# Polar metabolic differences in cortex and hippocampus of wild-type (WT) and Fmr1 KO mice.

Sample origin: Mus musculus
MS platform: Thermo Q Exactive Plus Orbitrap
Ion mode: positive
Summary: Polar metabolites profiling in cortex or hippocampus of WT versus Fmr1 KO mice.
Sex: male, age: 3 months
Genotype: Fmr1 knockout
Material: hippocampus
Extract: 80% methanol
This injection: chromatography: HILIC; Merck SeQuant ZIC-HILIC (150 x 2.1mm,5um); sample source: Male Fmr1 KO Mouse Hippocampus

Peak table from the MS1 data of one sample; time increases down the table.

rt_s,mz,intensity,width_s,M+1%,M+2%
7,143.040,3.2e4,10,-,-
9,369.083,2.0e5,16,-,-
9,327.073,1.8e5,7,-,-
9,174.091,1.3e5,6,-,-
9,156.081,1.0e5,9,-,-
9,231.149,3.4e4,13,-,-
9,148.112,2.6e4,7,-,-
10,191.085,1.8e5,7,-,-
10,236.027,1.6e5,10,-,-
10,149.074,9.8e4,18,-,-
10,203.121,4.7e4,23,-,-
10,143.064,4.0e4,12,-,-
10,409.151,3.4e4,7,-,-
10,190.012,2.6e4,10,-,-
12,465.196,4.0e4,28,-,-
12,130.065,3.4e4,29,-,-
12,170.060,2.8e4,16,-,-
12,97.040,2.4e4,10,-,-
13,146.009,3.5e4,31,-,-
13,200.128,3.0e4,23,-,-
13,256.169,2.9e4,22,-,-
13,235.169,2.3e4,12,-,-
15,217.107,5.0e4,35,-,-
15,198.149,2.8e4,16,-,-
16,212.105,5.0e4,9,-,-
16,160.097,3.7e4,45,-,-
18,161.132,2.6e4,12,-,-
18,405.199,2.6e4,15,-,-
19,173.165,2.8e4,22,-,-
21,168.069,4.3e5,6,-,-
21,206.025,1.1e5,6,-,-
21,409.183,2.8e4,15,-,-
21,153.066,2.4e4,19,-,-
21,131.082,2.3e4,28,-,-
22,103.956,4.3e5,10,-,-
22,105.954,1.7e5,10,-,-
22,123.965,3.8e4,19,-,-
22,138.066,2.9e4,15,-,-
22,223.169,2.4e4,29,-,-
23,224.914,1.3e5,19,-,-
23,274.097,1.2e5,9,-,-
23,158.083,6.4e4,13,-,-
23,145.979,3.1e4,7,-,-
23,79.042,2.7e4,29,-,-
25,171.157,5.3e4,22,-,-
25,291.253,4.1e4,31,-,-
25,384.039,4.0e4,31,-,-
25,279.232,3.7e4,67,-,-
25,174.055,2.9e4,19,-,-
25,195.138,2.9e4,15,-,-
25,317.115,2.8e4,15,-,-
25,168.066,2.5e4,10,-,-
26,391.284,3.4e4,54,-,-
26,226.216,2.5e4,16,-,-
26,93.070,2.4e4,16,-,-
26,161.111,2.3e4,10,-,-
26,192.102,2.1e4,16,-,-
28,201.204,2.7e4,13,-,-
28,125.060,2.5e4,18,-,-
28,146.154,2.4e4,12,-,-
29,136.022,3.6e5,25,-,-
29,358.233,2.4e4,10,-,-
31,158.083,9.0e4,23,-,-
31,184.170,2.8e4,19,-,-
32,235.080,3.1e4,25,-,-
32,173.081,2.9e4,18,-,-
32,281.247,2.9e4,55,-,-
32,103.087,2.8e4,34,-,-
32,214.180,2.6e4,10,-,-
35,82.014,2.8e4,29,-,-
37,123.964,3.5e4,13,-,-
37,194.154,3.4e4,50,-,-
37,170.060,2.9e4,13,-,-
37,130.164,2.7e4,9,-,-
37,125.096,2.3e4,23,-,-
38,86.060,4.9e5,15,-,-
38,236.028,3.8e5,6,-,-
38,369.083,3.3e5,6,-,-
38,280.036,2.7e5,6,-,-
38,411.094,2.7e5,6,-,-
38,327.073,2.1e5,9,-,-
38,371.081,1.6e5,7,-,-
38,274.097,1.5e5,6,-,-
38,238.026,1.5e5,7,-,-
38,381.120,1.3e5,7,-,-
38,413.092,1.2e5,7,-,-
38,276.096,6.7e4,12,-,-
38,409.151,4.7e4,9,-,-
38,88.079,3.1e4,12,-,-
38,198.149,3.0e4,23,-,-
38,209.154,2.8e4,63,-,-
38,182.081,2.8e4,26,-,-
38,215.094,2.8e4,32,-,-
39,160.170,3.4e4,41,-,-
39,225.123,2.9e4,32,-,-
39,191.111,2.6e4,16,-,-
39,167.118,2.6e4,10,-,-
39,133.086,2.6e4,16,-,-
39,246.133,2.4e4,28,-,-
39,204.138,2.1e4,10,-,-
